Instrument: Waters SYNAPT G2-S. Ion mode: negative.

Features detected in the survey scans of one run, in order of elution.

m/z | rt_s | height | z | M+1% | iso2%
164.896 | 1176 | 3.5e2 | - | - | -
254.925 | 1177 | 9.1e2 | - | - | -
210.950 | 1177 | 5.6e2 | - | - | -
243.880 | 1177 | 4.4e2 | - | - | -
164.928 | 1177 | 3.4e2 | - | - | -
598.852 | 1178 | 3.3e2 | - | - | -
306.917 | 1178 | 3.8e2 | - | - | -
292.985 | 1178 | 3.5e2 | - | - | -
520.908 | 1178 | 8.9e2 | - | - | -
228.893 | 1179 | 3.6e2 | - | - | -
175.961 | 1179 | 3.4e2 | - | - | -
360.916 | 1179 | 3.6e2 | - | - | -
360.973 | 1180 | 3.1e2 | - | - | -
534.841 | 1180 | 6.6e2 | - | - | -
146.961 | 1181 | 8.0e2 | - | - | -
332.871 | 1181 | 3.8e2 | - | - | -
206.973 | 1181 | 3.6e2 | - | - | -
244.888 | 1181 | 3.4e2 | - | - | -
544.795 | 1181 | 3.3e2 | - | - | -
242.873 | 1181 | 3.2e2 | - | - | -
89.025 | 1182 | 3.4e2 | - | - | -
195.912 | 1182 | 3.2e2 | - | - | -
390.902 | 1182 | 4.1e2 | - | - | -
164.928 | 1182 | 3.9e2 | - | - | -
218.982 | 1182 | 3.7e2 | - | - | -
192.929 | 1182 | 3.1e2 | - | - | -
154.946 | 1183 | 3.3e2 | - | - | -
462.877 | 1183 | 4.5e2 | - | - | -
148.900 | 1183 | 6.9e2 | - | - | -
186.930 | 1183 | 3.3e2 | - | - | -
426.924 | 1183 | 3.2e2 | - | - | -
514.888 | 1183 | 3.8e2 | - | - | -
178.978 | 1183 | 6.5e2 | - | - | -
340.835 | 1184 | 3.7e2 | - | - | -
186.939 | 1185 | 4.6e2 | - | - | -
290.948 | 1185 | 4.4e2 | - | - | -
430.838 | 1185 | 3.8e2 | - | - | -
436.877 | 1185 | 3.5e2 | - | - | -
248.908 | 1185 | 3.8e2 | - | - | -
182.955 | 1187 | 4.3e2 | - | - | -
243.880 | 1187 | 3.7e2 | - | - | -
210.950 | 1187 | 6.7e2 | - | - | -
304.914 | 1187 | 6.2e2 | - | - | -
184.877 | 1187 | 5.7e2 | - | - | -
228.960 | 1188 | 3.5e2 | - | - | -
332.873 | 1188 | 3.2e2 | - | - | -
195.905 | 1188 | 3.2e2 | - | - | -
157.011 | 1188 | 4.9e2 | - | - | -
284.932 | 1188 | 4.1e2 | - | - | -
192.928 | 1188 | 3.4e2 | - | - | -
290.946 | 1188 | 3.3e2 | - | - | -
602.828 | 1189 | 4.9e2 | - | - | -
360.973 | 1189 | 4.2e2 | - | - | -
256.954 | 1190 | 3.3e2 | - | - | -
536.838 | 1190 | 3.2e2 | - | - | -
396.889 | 1190 | 4.5e2 | - | - | -
528.825 | 1190 | 3.1e2 | - | - | -
368.890 | 1191 | 5.1e2 | - | - | -
160.893 | 1192 | 4.8e2 | - | - | -
462.877 | 1192 | 3.2e2 | - | - | -
324.862 | 1192 | 3.5e2 | - | - | -
352.919 | 1193 | 3.5e2 | - | - | -
182.955 | 1193 | 4.4e2 | - | - | -
444.873 | 1193 | 3.3e2 | - | - | -
272.883 | 1193 | 4.5e2 | - | - | -
222.962 | 1193 | 3.4e2 | - | - | -
316.895 | 1193 | 3.3e2 | - | - | -
400.864 | 1194 | 4.2e2 | - | - | -
378.919 | 1195 | 8.4e2 | - | - | -
458.886 | 1195 | 3.2e2 | - | - | -
514.892 | 1196 | 5.5e2 | - | - | -
238.932 | 1196 | 4.3e2 | - | - | -
254.915 | 1196 | 3.4e2 | - | - | -
292.985 | 1196 | 4.1e2 | - | - | -
256.955 | 1196 | 3.8e2 | - | - | -
582.879 | 1196 | 4.4e2 | - | - | -
116.929 | 1196 | 4.3e2 | - | - | -
186.939 | 1196 | 4.3e2 | - | - | -
206.973 | 1196 | 3.3e2 | - | - | -
320.886 | 1196 | 5.4e2 | - | - | -
324.865 | 1197 | 4.3e2 | - | - | -
300.904 | 1197 | 4.3e2 | - | - | -
408.822 | 1197 | 4.3e2 | - | - | -
218.982 | 1197 | 6.6e2 | - | - | -
358.874 | 1197 | 6.3e2 | - | - | -
192.929 | 1199 | 4.1e2 | - | - | -
272.883 | 1201 | 5.9e2 | - | - | -
186.930 | 1202 | 3.6e2 | - | - | -
426.921 | 1202 | 4.6e2 | - | - | -
240.868 | 1203 | 3.3e2 | - | - | -
396.889 | 1203 | 4.3e2 | - | - | -
290.947 | 1203 | 4.1e2 | - | - | -
164.895 | 1204 | 3.5e2 | - | - | -
238.931 | 1204 | 5.4e2 | - | - | -
184.877 | 1204 | 5.7e2 | - | - | -
392.850 | 1204 | 3.3e2 | - | - | -
240.871 | 1205 | 5.1e2 | - | - | -
656.881 | 1205 | 3.2e2 | - | - | -
195.904 | 1205 | 3.8e2 | - | - | -
134.865 | 1205 | 3.8e2 | - | - | -
368.891 | 1206 | 4.6e2 | - | - | -
332.879 | 1207 | 3.9e2 | - | - | -
292.985 | 1207 | 3.2e2 | - | - | -
243.882 | 1207 | 4.7e2 | - | - | -
466.852 | 1207 | 7.2e2 | - | - | -
238.869 | 1207 | 3.4e2 | - | - | -
328.902 | 1207 | 4.6e2 | - | - | -
368.890 | 1207 | 4.1e2 | - | - | -
430.838 | 1207 | 3.8e2 | - | - | -
324.923 | 1208 | 4.0e2 | - | - | -
254.926 | 1208 | 7.5e2 | - | - | -
360.915 | 1210 | 3.5e2 | - | - | -
462.877 | 1210 | 5.6e2 | - | - | -
196.920 | 1210 | 3.5e2 | - | - | -
598.850 | 1210 | 3.4e2 | - | - | -
322.908 | 1210 | 3.6e2 | - | - | -
328.906 | 1210 | 4.2e2 | - | - | -
182.955 | 1210 | 4.0e2 | - | - | -
134.988 | 1210 | 3.2e2 | - | - | -
186.930 | 1211 | 3.3e2 | - | - | -
102.949 | 1211 | 6.5e2 | - | - | -
358.874 | 1213 | 4.7e2 | - | - | -
162.893 | 1214 | 5.3e2 | - | - | -
284.931 | 1214 | 3.5e2 | - | - | -
243.881 | 1215 | 3.7e2 | - | - | -
582.882 | 1215 | 3.5e2 | - | - | -
300.904 | 1215 | 3.6e2 | - | - | -
390.895 | 1215 | 4.2e2 | - | - | -
530.865 | 1215 | 4.1e2 | - | - | -
397.859 | 1215 | 3.2e2 | - | - | -
161.894 | 1216 | 3.6e2 | - | - | -
528.825 | 1216 | 3.5e2 | - | - | -
602.827 | 1217 | 4.3e2 | - | - | -
304.914 | 1217 | 4.7e2 | - | - | -
670.811 | 1217 | 3.3e2 | - | - | -
488.891 | 1218 | 3.5e2 | - | - | -
460.836 | 1218 | 4.8e2 | - | - | -
248.909 | 1218 | 4.2e2 | - | - | -
289.885 | 1218 | 4.0e2 | - | - | -
596.813 | 1218 | 3.5e2 | - | - | -
178.978 | 1218 | 4.8e2 | - | - | -
272.883 | 1219 | 5.3e2 | - | - | -
304.913 | 1219 | 4.9e2 | - | - | -
390.898 | 1219 | 4.4e2 | - | - | -
148.900 | 1219 | 6.1e2 | - | - | -
396.891 | 1219 | 3.6e2 | - | - | -
332.879 | 1219 | 3.5e2 | - | - | -
237.871 | 1221 | 3.8e2 | - | - | -
324.863 | 1221 | 3.7e2 | - | - | -
430.839 | 1222 | 3.8e2 | - | - | -
196.920 | 1222 | 3.7e2 | - | - | -
192.928 | 1222 | 3.4e2 | - | - | -
159.894 | 1222 | 4.3e2 | - | - | -
228.960 | 1222 | 3.8e2 | - | - | -
243.880 | 1222 | 4.1e2 | - | - | -
306.918 | 1223 | 3.4e2 | - | - | -
340.833 | 1223 | 3.5e2 | - | - | -
290.948 | 1223 | 3.7e2 | - | - | -
508.871 | 1223 | 3.4e2 | - | - | -
468.851 | 1224 | 3.3e2 | - | - | -
376.882 | 1224 | 3.2e2 | - | - | -
602.832 | 1224 | 3.4e2 | - | - | -
228.960 | 1224 | 3.2e2 | - | - | -
239.903 | 1225 | 4.5e2 | - | - | -
164.896 | 1225 | 3.6e2 | - | - | -
534.840 | 1225 | 7.2e2 | - | - | -
248.908 | 1227 | 3.5e2 | - | - | -
466.853 | 1227 | 6.4e2 | - | - | -
602.827 | 1228 | 4.5e2 | - | - | -
328.903 | 1228 | 5.7e2 | - | - | -
462.877 | 1228 | 4.1e2 | - | - | -
195.905 | 1229 | 3.3e2 | - | - | -
134.866 | 1229 | 4.4e2 | - | - | -
242.873 | 1229 | 4.0e2 | - | - | -
460.836 | 1229 | 3.5e2 | - | - | -
228.963 | 1230 | 4.4e2 | - | - | -
178.978 | 1230 | 5.7e2 | - | - | -
240.871 | 1230 | 4.5e2 | - | - | -
132.868 | 1231 | 3.7e2 | - | - | -
254.926 | 1231 | 7.7e2 | - | - | -
322.913 | 1231 | 5.4e2 | - | - | -
360.915 | 1231 | 3.6e2 | - | - | -
290.892 | 1231 | 3.5e2 | - | - | -
582.882 | 1232 | 4.6e2 | - | - | -
228.893 | 1232 | 4.1e2 | - | - | -
430.836 | 1232 | 3.9e2 | - | - | -
256.956 | 1232 | 3.4e2 | - | - | -
466.853 | 1232 | 6.6e2 | - | - | -
158.978 | 1232 | 3.3e2 | - | - | -
152.979 | 1232 | 3.2e2 | - | - | -
494.910 | 1232 | 3.2e2 | - | - | -
157.011 | 1232 | 4.7e2 | - | - | -
444.870 | 1232 | 3.3e2 | - | - | -
332.872 | 1233 | 3.4e2 | - | - | -
530.860 | 1233 | 3.4e2 | - | - | -
156.895 | 1233 | 4.0e2 | - | - | -
218.982 | 1233 | 5.4e2 | - | - | -
292.986 | 1233 | 4.0e2 | - | - | -
290.950 | 1234 | 3.4e2 | - | - | -
460.836 | 1235 | 4.6e2 | - | - | -
157.012 | 1235 | 4.1e2 | - | - | -
244.889 | 1235 | 3.9e2 | - | - | -
226.910 | 1235 | 3.1e2 | - | - | -
89.025 | 1235 | 5.0e2 | - | - | -
426.923 | 1236 | 4.9e2 | - | - | -
352.918 | 1236 | 3.7e2 | - | - | -
248.909 | 1236 | 3.6e2 | - | - | -
656.887 | 1237 | 4.3e2 | - | - | -
328.903 | 1238 | 4.3e2 | - | - | -
230.955 | 1238 | 3.5e2 | - | - | -
254.916 | 1238 | 3.3e2 | - | - | -
182.954 | 1238 | 5.0e2 | - | - | -
196.921 | 1239 | 5.3e2 | - | - | -
582.878 | 1240 | 4.5e2 | - | - | -
360.972 | 1240 | 3.6e2 | - | - | -
239.901 | 1241 | 3.5e2 | - | - | -
164.928 | 1241 | 4.1e2 | - | - | -
390.898 | 1241 | 3.2e2 | - | - | -
514.890 | 1242 | 4.9e2 | - | - | -
324.922 | 1242 | 3.7e2 | - | - | -
228.894 | 1242 | 3.4e2 | - | - | -
289.887 | 1243 | 3.6e2 | - | - | -
244.888 | 1244 | 4.3e2 | - | - | -
228.960 | 1244 | 3.7e2 | - | - | -
358.875 | 1244 | 5.0e2 | - | - | -
430.837 | 1244 | 4.0e2 | - | - | -
284.931 | 1244 | 3.9e2 | - | - | -
468.852 | 1244 | 3.6e2 | - | - | -
290.948 | 1244 | 3.5e2 | - | - | -
320.885 | 1244 | 6.1e2 | - | - | -
156.895 | 1244 | 3.5e2 | - | - | -
102.949 | 1245 | 6.4e2 | - | - | -
239.903 | 1245 | 5.2e2 | - | - | -
186.938 | 1245 | 4.9e2 | - | - | -
192.928 | 1245 | 4.7e2 | - | - | -
289.885 | 1245 | 4.2e2 | - | - | -
238.870 | 1245 | 3.2e2 | - | - | -
248.909 | 1245 | 3.3e2 | - | - | -
210.949 | 1246 | 5.8e2 | - | - | -
134.866 | 1246 | 4.1e2 | - | - | -
322.912 | 1246 | 5.3e2 | - | - | -
340.833 | 1246 | 4.3e2 | - | - | -
368.890 | 1247 | 4.3e2 | - | - | -
244.888 | 1247 | 3.3e2 | - | - | -
602.827 | 1248 | 4.5e2 | - | - | -
164.896 | 1248 | 3.4e2 | - | - | -
426.921 | 1248 | 3.4e2 | - | - | -
396.890 | 1249 | 4.5e2 | - | - | -
328.904 | 1249 | 4.5e2 | - | - | -
256.955 | 1250 | 3.8e2 | - | - | -
514.891 | 1250 | 5.4e2 | - | - | -
157.012 | 1250 | 4.7e2 | - | - | -
186.930 | 1250 | 3.7e2 | - | - | -
300.902 | 1250 | 4.6e2 | - | - | -
238.931 | 1251 | 4.0e2 | - | - | -
196.918 | 1251 | 3.7e2 | - | - | -
588.895 | 1251 | 6.0e2 | - | - | -
116.929 | 1251 | 3.9e2 | - | - | -
254.917 | 1251 | 3.1e2 | - | - | -
358.874 | 1251 | 5.0e2 | - | - | -
462.876 | 1251 | 3.4e2 | - | - | -
228.960 | 1251 | 3.3e2 | - | - | -
292.986 | 1252 | 4.3e2 | - | - | -
289.886 | 1254 | 4.2e2 | - | - | -
290.948 | 1255 | 4.0e2 | - | - | -
249.965 | 1255 | 3.5e2 | - | - | -
157.013 | 1255 | 4.4e2 | - | - | -
444.870 | 1255 | 3.9e2 | - | - | -
392.850 | 1255 | 3.5e2 | - | - | -
524.846 | 1256 | 3.3e2 | - | - | -
230.955 | 1256 | 4.3e2 | - | - | -
160.892 | 1258 | 5.7e2 | - | - | -
462.878 | 1258 | 3.8e2 | - | - | -
446.904 | 1258 | 6.7e2 | - | - | -
182.955 | 1258 | 4.8e2 | - | - | -
114.990 | 1258 | 4.0e2 | - | - | -
524.846 | 1258 | 3.3e2 | - | - | -
248.909 | 1258 | 3.5e2 | - | - | -
324.863 | 1259 | 3.6e2 | - | - | -
514.892 | 1259 | 4.9e2 | - | - | -
530.865 | 1260 | 3.7e2 | - | - | -
392.846 | 1260 | 3.8e2 | - | - | -
206.972 | 1260 | 3.6e2 | - | - | -
352.919 | 1260 | 3.6e2 | - | - | -
392.852 | 1261 | 3.6e2 | - | - | -
132.868 | 1261 | 4.3e2 | - | - | -
324.924 | 1261 | 3.7e2 | - | - | -
244.888 | 1261 | 3.2e2 | - | - | -
598.851 | 1261 | 4.1e2 | - | - | -
332.872 | 1262 | 4.2e2 | - | - | -
178.978 | 1262 | 5.8e2 | - | - | -
320.886 | 1262 | 5.2e2 | - | - | -
460.837 | 1262 | 3.4e2 | - | - | -
408.822 | 1263 | 3.3e2 | - | - | -
656.886 | 1263 | 3.2e2 | - | - | -
368.891 | 1263 | 4.0e2 | - | - | -
272.882 | 1263 | 4.3e2 | - | - | -
157.012 | 1264 | 5.2e2 | - | - | -
159.894 | 1264 | 3.9e2 | - | - | -
292.986 | 1264 | 3.9e2 | - | - | -
228.961 | 1264 | 3.6e2 | - | - | -
360.914 | 1264 | 3.4e2 | - | - | -
426.862 | 1265 | 3.5e2 | - | - | -
116.929 | 1267 | 3.2e2 | - | - | -
218.982 | 1267 | 3.9e2 | - | - | -
254.926 | 1267 | 8.1e2 | - | - | -
534.840 | 1268 | 7.4e2 | - | - | -
376.885 | 1268 | 3.3e2 | - | - | -
162.893 | 1268 | 5.4e2 | - | - | -
422.837 | 1268 | 3.2e2 | - | - | -
272.880 | 1268 | 3.3e2 | - | - | -
146.939 | 1268 | 8.7e2 | - | - | -
184.950 | 1269 | 5.8e2 | - | - | -
237.871 | 1269 | 4.2e2 | - | - | -
148.900 | 1270 | 5.3e2 | - | - | -
289.885 | 1270 | 3.7e2 | - | - | -
339.868 | 1270 | 3.6e2 | - | - | -
528.823 | 1270 | 3.6e2 | - | - | -
398.887 | 1271 | 3.7e2 | - | - | -
157.012 | 1271 | 4.1e2 | - | - | -
254.917 | 1271 | 3.7e2 | - | - | -
175.959 | 1271 | 3.5e2 | - | - | -
224.939 | 1271 | 3.1e2 | - | - | -
206.972 | 1271 | 3.4e2 | - | - | -
456.861 | 1272 | 3.9e2 | - | - | -
352.918 | 1272 | 4.2e2 | - | - | -
164.896 | 1272 | 3.3e2 | - | - | -
238.871 | 1272 | 4.1e2 | - | - | -
244.888 | 1272 | 3.3e2 | - | - | -
368.890 | 1273 | 5.7e2 | - | - | -
284.932 | 1273 | 4.9e2 | - | - | -
102.957 | 1273 | 3.8e2 | - | - | -
322.913 | 1273 | 4.7e2 | - | - | -
400.864 | 1273 | 4.6e2 | - | - | -
238.931 | 1273 | 3.5e2 | - | - | -
332.879 | 1273 | 3.9e2 | - | - | -
290.948 | 1274 | 4.5e2 | - | - | -
430.838 | 1274 | 3.4e2 | - | - | -
360.972 | 1274 | 3.2e2 | - | - | -
520.912 | 1274 | 5.0e2 | - | - | -
324.864 | 1274 | 3.6e2 | - | - | -
158.979 | 1274 | 3.4e2 | - | - | -
358.874 | 1276 | 4.4e2 | - | - | -
156.895 | 1276 | 4.0e2 | - | - | -
243.880 | 1276 | 3.8e2 | - | - | -
164.928 | 1277 | 4.8e2 | - | - | -
289.884 | 1277 | 3.9e2 | - | - | -
244.889 | 1277 | 3.9e2 | - | - | -
238.869 | 1277 | 3.3e2 | - | - | -
322.910 | 1278 | 3.3e2 | - | - | -
524.847 | 1278 | 3.3e2 | - | - | -
210.951 | 1279 | 3.6e2 | - | - | -
158.978 | 1279 | 3.3e2 | - | - | -
598.851 | 1281 | 4.3e2 | - | - | -
186.930 | 1283 | 4.3e2 | - | - | -
462.877 | 1283 | 4.0e2 | - | - | -
368.890 | 1283 | 3.4e2 | - | - | -
300.902 | 1283 | 3.7e2 | - | - | -
159.894 | 1283 | 3.4e2 | - | - | -
444.870 | 1283 | 4.0e2 | - | - | -
480.869 | 1283 | 3.3e2 | - | - | -
390.898 | 1284 | 3.8e2 | - | - | -
240.871 | 1284 | 3.8e2 | - | - | -
329.873 | 1284 | 3.4e2 | - | - | -
326.904 | 1285 | 7.7e2 | - | - | -
206.973 | 1285 | 3.7e2 | - | - | -
304.913 | 1285 | 5.6e2 | - | - | -
476.808 | 1285 | 3.8e2 | - | - | -
160.892 | 1285 | 3.3e2 | - | - | -
218.984 | 1286 | 4.0e2 | - | - | -
186.939 | 1286 | 3.7e2 | - | - | -
202.961 | 1287 | 3.2e2 | - | - | -
408.821 | 1287 | 3.2e2 | - | - | -
330.879 | 1287 | 8.9e2 | 1 | 24 | -
588.889 | 1287 | 4.0e2 | - | - | -
272.883 | 1287 | 4.0e2 | - | - | -
164.929 | 1287 | 3.7e2 | - | - | -
460.835 | 1287 | 4.7e2 | - | - | -
456.858 | 1288 | 4.3e2 | - | - | -
446.904 | 1289 | 6.1e2 | - | - | -
195.912 | 1289 | 3.5e2 | - | - | -
512.855 | 1289 | 3.3e2 | - | - | -
332.873 | 1289 | 5.0e2 | - | - | -
322.912 | 1289 | 4.5e2 | - | - | -
162.893 | 1289 | 4.3e2 | - | - | -
228.960 | 1290 | 3.6e2 | - | - | -
196.921 | 1290 | 3.8e2 | - | - | -
588.895 | 1290 | 6.3e2 | - | - | -
396.890 | 1290 | 4.1e2 | - | - | -
218.982 | 1290 | 3.4e2 | - | - | -
226.965 | 1291 | 3.7e2 | - | - | -
324.923 | 1291 | 3.2e2 | - | - | -
392.850 | 1294 | 3.7e2 | - | - | -
582.878 | 1294 | 4.6e2 | - | - | -
239.902 | 1295 | 5.3e2 | - | - | -
182.955 | 1295 | 3.4e2 | - | - | -
164.929 | 1295 | 4.8e2 | - | - | -
408.823 | 1295 | 3.7e2 | - | - | -
428.962 | 1296 | 4.2e2 | - | - | -
300.902 | 1296 | 3.6e2 | - | - | -
